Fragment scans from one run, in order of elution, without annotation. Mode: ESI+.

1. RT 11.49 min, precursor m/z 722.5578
strong (>30%): 722.5579
medium (5-30%): 104.0792 132.0780 685.4402 719.5608
weak (<5%): 105.0815 135.0940 196.0758 221.1022 319.1829 341.1968 438.2989 466.3053 467.3130 472.3501 491.3518 686.4371 720.5675

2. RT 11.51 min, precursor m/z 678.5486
strong (>30%): 422.3004 678.5473
medium (5-30%): 358.3005 359.3050 423.3025 614.5485 615.5527
weak (<5%): 136.0495 220.1519 360.3134 424.3041 616.5571 675.5219 676.5349

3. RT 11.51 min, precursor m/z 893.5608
strong (>30%): 539.2405 540.2439 893.5600
medium (5-30%): 541.2451 615.2571 616.2632
weak (<5%): 617.2597

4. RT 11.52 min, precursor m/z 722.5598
strong (>30%): 722.5605
medium (5-30%): 104.0801 132.0784 196.0780 685.4489 719.5705 720.5689
weak (<5%): 86.0679 133.0851 197.0790 236.1505 383.3615 463.3129 472.3625 491.3458 686.4458 718.5477 721.0170

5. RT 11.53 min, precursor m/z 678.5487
strong (>30%): 422.3007 678.5480
medium (5-30%): 358.2994 359.3044 423.3046 614.5494 615.5526
weak (<5%): 136.0504 206.1340 331.2563 360.3123 424.3049 616.5519 675.5312 676.5588

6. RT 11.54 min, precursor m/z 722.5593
strong (>30%): 722.5604
medium (5-30%): 104.0804 132.0783 196.0766 685.4421 719.5646 720.5720
weak (<5%): 86.0684 105.0839 197.0778 319.1755 355.1751 438.3069 463.3098 491.3522 665.4751 686.4397 718.5619

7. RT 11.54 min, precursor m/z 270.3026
strong (>30%): 186.2034 270.3026
medium (5-30%): 184.1867 226.2381 268.2514
weak (<5%): 187.2088 227.2415

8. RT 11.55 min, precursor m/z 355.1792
strong (>30%): 355.1793
medium (5-30%): 219.0180 295.1351 353.1495

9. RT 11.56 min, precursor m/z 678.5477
strong (>30%): 422.3008 678.5482
medium (5-30%): 358.2977 359.3029 423.3051 424.2995 614.5489 615.5522
weak (<5%): 136.0501 206.1356 220.1519 355.1754 360.3147 541.4543 616.5598 675.5297 676.5448

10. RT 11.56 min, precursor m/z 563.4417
strong (>30%): 563.4419
medium (5-30%): 304.2479 560.5075 561.4993
weak (<5%): 93.0426 95.0582 121.0772 147.0977 149.0764 158.9442 161.0730 171.0965 276.2207 305.2536 307.1907 309.2078 310.3004 561.3567

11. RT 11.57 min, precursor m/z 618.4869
strong (>30%): 210.0933 618.4858
medium (5-30%): 211.0963 540.0063 615.5793
weak (<5%): 393.9650 477.9841 558.0161 616.5840

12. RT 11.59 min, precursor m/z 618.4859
strong (>30%): 210.0937 618.4846
medium (5-30%): 211.0951 540.0023 558.0142 615.5775
weak (<5%): 475.9931 477.9872 616.5776

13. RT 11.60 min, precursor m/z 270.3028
strong (>30%): 186.2033 270.3031
medium (5-30%): 226.2382
weak (<5%): 85.0733 97.0736 100.0494 114.1021 187.2074 227.2372 230.1236

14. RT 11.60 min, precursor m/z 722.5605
strong (>30%): 722.5585
medium (5-30%): 104.0800 132.0788 685.4365 719.5443 720.5516
weak (<5%): 105.0850 169.0266 178.0910 190.0321 349.1862 389.1762 463.3009 464.3070 466.3037 551.4938 663.4634 686.4469

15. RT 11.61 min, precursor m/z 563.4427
strong (>30%): 563.4413
medium (5-30%): 307.1944 560.5161 561.4979
weak (<5%): 97.0743 119.0597 133.0793 147.0928 149.0749 264.2520 282.2631 305.2330 309.1557 310.3004 560.1245 560.3818 561.2805 561.3787

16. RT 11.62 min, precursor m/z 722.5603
strong (>30%): 719.5462 722.5594
medium (5-30%): 104.0803 132.0783 463.3021 685.4328 720.5498
weak (<5%): 105.0826 169.0293 178.0866 237.0946 327.2217 464.3011 466.3096 472.3590 551.4978 573.4870 590.5431

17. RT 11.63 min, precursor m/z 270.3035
strong (>30%): 270.3019
medium (5-30%): 102.1000 186.2031 187.2065 226.2388
weak (<5%): 83.0552 148.0626 157.0771 198.9863 227.2409 268.2486

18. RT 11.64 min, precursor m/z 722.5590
strong (>30%): 719.5457 722.5603
medium (5-30%): 104.0802 132.0794 463.3007 685.4371 720.5510
weak (<5%): 105.0849 123.0170 169.0284 178.0887 237.0961 311.1348 464.3026 466.3073 551.4982 552.5084 590.5488

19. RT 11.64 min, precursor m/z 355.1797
strong (>30%): 300.3149 355.1801
medium (5-30%): 237.0968 282.3103 301.3224 353.1639
weak (<5%): 159.0951 223.0760 295.1436 310.3361 311.3375

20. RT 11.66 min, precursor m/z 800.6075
strong (>30%): 800.6080
medium (5-30%): 104.0803 132.0777 798.5957
weak (<5%): 133.0865 178.0893 237.0978 291.1450 307.1805 311.1356 338.1808 355.1771 403.2397 603.4572 661.5170 738.4980 797.5386 797.6578

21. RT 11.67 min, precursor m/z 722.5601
strong (>30%): 722.5582
medium (5-30%): 104.0813 132.0785 463.2984 590.5480 685.4453 719.5473 720.5463
weak (<5%): 178.0864 209.0934 311.1371 312.1458 466.3161 472.3577 591.5547 617.4940 686.4533 719.4371

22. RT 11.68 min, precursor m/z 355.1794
strong (>30%): 300.3177 355.1791
medium (5-30%): 95.0601 203.1258 282.3055 301.3218 353.1559 353.1823
weak (<5%): 98.0419

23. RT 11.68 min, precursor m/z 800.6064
strong (>30%): 800.6064
medium (5-30%): 104.0808 132.0784 798.5883
weak (<5%): 86.0680 105.0849 133.0810 178.0922 297.1183 331.2534 355.1730 433.2076 435.2699 472.3600 733.5327 738.4965 797.5406 797.6195

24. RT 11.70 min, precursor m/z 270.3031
strong (>30%): 186.2034 270.3023
medium (5-30%): 226.2387
weak (<5%): 93.0195 102.1023 146.0662 184.1872 187.2061 204.0417 212.2232 227.2395 254.2355 268.2466

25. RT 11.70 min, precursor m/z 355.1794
strong (>30%): 300.3137 355.1799
medium (5-30%): 282.3051 301.3210
weak (<5%): 181.0615 295.1414 324.3370 353.1472

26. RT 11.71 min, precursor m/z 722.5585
strong (>30%): 722.5595
medium (5-30%): 104.0805 132.0782 685.4433 719.5578
weak (<5%): 95.0616 105.0838 197.0586 237.0978 250.1036 319.1759 341.2037 423.2360 438.2931 484.3093 590.5543 686.4368 720.5338

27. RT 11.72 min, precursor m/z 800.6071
strong (>30%): 800.6068
medium (5-30%): 104.0801 132.0785 798.5945
weak (<5%): 178.0871 303.1418 338.1760 339.1802 355.1796 389.1882 393.2216 731.5721 733.5643 737.5189 738.5057 797.5320 797.5840 798.5269

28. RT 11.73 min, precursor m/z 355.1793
strong (>30%): 300.3125 355.1792
medium (5-30%): 181.0624 187.0149 223.0784 282.3077 295.1390 301.3207
weak (<5%): 193.1389 353.1640

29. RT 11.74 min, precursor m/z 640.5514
strong (>30%): 638.5374 640.5519
medium (5-30%): 84.9988 112.0501 177.1456 195.1569 297.1949
weak (<5%): 95.0540 99.0173 261.0899 295.1810 298.1918 356.2727 382.2784 437.1927 637.4887 637.5866 637.7022

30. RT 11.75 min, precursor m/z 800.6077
strong (>30%): 800.6069
medium (5-30%): 104.0808 132.0761 798.5972
weak (<5%): 133.0790 178.0890 338.1817 355.1824 356.1884 472.3618 717.5093 731.5429 733.5594 738.5085 739.5022 797.5333 797.6099 797.6688

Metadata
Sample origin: Sarcophyton glaucum
Acquired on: maXis
Material: soft coral, dried
Extract: dichloromethane-methanol (1:1)
Setting: marine, 5-30 m depth
Method: C18 reverse phase, ESI positive, maXis
Study: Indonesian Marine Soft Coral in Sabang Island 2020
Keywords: Diterpenoid, Cembrane, Sabang Island
Accession: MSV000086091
